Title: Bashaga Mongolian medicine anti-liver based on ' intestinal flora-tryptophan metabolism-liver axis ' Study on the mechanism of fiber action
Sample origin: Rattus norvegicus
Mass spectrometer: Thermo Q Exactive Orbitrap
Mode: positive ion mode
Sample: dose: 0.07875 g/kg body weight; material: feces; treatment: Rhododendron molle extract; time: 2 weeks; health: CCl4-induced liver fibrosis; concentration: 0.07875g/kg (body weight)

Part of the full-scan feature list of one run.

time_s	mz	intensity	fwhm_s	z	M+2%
219	119.086	2.1e6	11	-	-
219	450.296	1.9e6	8	-	-
219	394.280	1.7e6	8	-	-
219	110.522	1.7e6	24	-	-
219	109.023	1.3e6	43	-	-
219	115.076	1.1e6	9	-	-
219	415.318	1.1e6	39	1	-
219	223.169	1.1e6	13	-	-
219	269.175	9.0e5	19	-	-
219	330.264	8.3e5	11	-	-
219	219.138	8.3e5	34	-	-
219	131.086	8.2e5	30	-	-
219	253.144	7.4e5	24	-	-
219	249.076	7.2e5	9	-	-
219	255.159	6.7e5	19	-	-
219	265.143	6.4e5	23	-	-
219	235.133	6.3e5	34	-	-
219	285.170	6.2e5	11	-	-
219	390.285	6.1e5	9	-	-
219	673.287	6.1e5	15	-	-
219	625.359	5.8e5	11	-	-
219	293.186	5.7e5	11	-	-
219	149.096	5.7e5	30	-	-
219	325.163	5.6e5	9	-	-
219	379.306	5.1e5	8	-	-
219	532.269	4.6e5	15	-	-
219	446.297	4.5e5	28	-	-
219	513.176	4.3e5	8	-	-
219	265.105	4.1e5	21	-	-
219	155.070	4.1e5	11	-	-
219	117.070	4.0e5	32	-	-
219	337.163	3.9e5	21	-	-
219	205.122	3.9e5	41	-	-
219	115.055	3.8e5	13	-	-
219	247.133	3.5e5	47	-	-
219	163.075	3.3e5	56	-	-
219	107.086	3.2e5	36	-	-
219	110.519	3.2e5	17	-	-
219	343.211	3.1e5	19	-	-
219	387.236	3.0e5	8	-	-
